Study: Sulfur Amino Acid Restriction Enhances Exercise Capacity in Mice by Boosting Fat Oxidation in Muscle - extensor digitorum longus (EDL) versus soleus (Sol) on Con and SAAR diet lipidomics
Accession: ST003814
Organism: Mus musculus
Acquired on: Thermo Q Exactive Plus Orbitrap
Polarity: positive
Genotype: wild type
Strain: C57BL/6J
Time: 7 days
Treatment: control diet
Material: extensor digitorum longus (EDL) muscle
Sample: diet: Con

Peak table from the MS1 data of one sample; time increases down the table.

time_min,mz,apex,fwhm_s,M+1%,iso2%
20.38,748.789,2.7e5,32,-,-
20.38,650.004,2.2e5,13,-,-
20.38,833.888,1.9e5,29,-,-
20.40,976.831,1.4e6,22,71,-
20.40,885.789,4.7e5,8,-,-
20.42,943.842,7.8e5,11,-,-
20.42,967.842,7.6e5,10,74,-
20.42,880.775,5.6e5,11,70,-
20.42,901.942,5.4e5,8,-,-
20.42,940.831,4.2e5,24,-,-
20.42,531.418,2.5e5,11,-,-
20.45,908.774,1.4e6,14,36,11
20.45,974.873,9.2e5,14,80,-
20.45,904.686,4.0e5,11,42,-
20.45,804.719,2.1e5,24,-,-
20.45,545.434,1.9e5,13,-,-
20.47,959.848,4.6e5,8,-,-
20.49,998.911,6.2e5,13,40,-
20.49,563.612,3.8e5,15,56,-
20.49,601.519,3.1e5,15,-,-
20.49,762.805,3.1e5,29,59,-
20.49,923.746,3.0e5,11,60,-
20.49,901.962,2.5e5,11,-,-
20.49,806.758,2.1e5,11,-,-
20.51,906.790,8.1e5,11,51,-
20.51,979.851,7.2e5,28,-,-
20.51,808.774,6.1e5,8,35,-
20.51,580.639,5.6e5,14,45,-
20.51,949.646,2.9e5,10,62,-
20.51,629.549,2.1e5,8,-,-
20.54,956.862,1.7e6,13,67,-
20.54,882.791,1.2e6,11,59,-
20.54,791.704,5.0e5,11,71,-
20.56,933.787,1.0e6,13,61,20
20.56,832.775,5.4e5,11,51,-
20.58,964.832,3.5e5,13,85,-
20.58,895.773,2.8e5,8,-,-
20.58,671.573,2.6e5,11,68,-
20.58,871.758,2.2e5,15,-,-
20.61,834.791,8.5e5,13,58,16
20.61,367.335,2.0e5,10,-,-
20.63,577.628,6.8e5,14,41,-
20.63,858.791,5.0e5,10,67,-
20.65,594.655,1.4e6,13,41,9
20.65,908.855,6.4e5,18,66,-
20.65,884.805,5.4e5,11,58,-
20.65,934.821,4.5e5,13,66,-
20.65,551.503,3.5e5,13,56,-
20.65,921.789,2.8e5,10,-,-
20.68,922.879,1.1e6,11,67,21
20.68,857.756,5.0e5,10,73,-
20.70,860.807,9.7e5,11,63,19
20.70,579.535,5.7e5,13,42,-
20.70,910.817,4.9e5,18,64,-
20.70,692.634,2.8e5,8,-,-
20.72,883.772,1.5e6,10,61,18
20.72,934.842,2.1e5,6,-,-
20.75,942.848,8.4e5,14,77,-
20.75,577.519,4.7e5,13,45,-
20.75,950.874,2.7e5,8,73,-
20.77,886.821,3.2e5,17,48,-
20.77,976.889,2.1e5,11,60,-
20.79,978.848,1.1e6,28,-,-
20.79,605.550,6.6e5,13,41,-
20.82,909.787,1.7e6,13,66,23
20.82,960.860,2.7e5,8,59,-
20.84,933.864,1.8e6,15,-,-
20.84,409.382,5.9e5,10,36,-
20.84,631.565,2.0e5,10,-,-
20.86,808.775,4.8e5,10,-,-
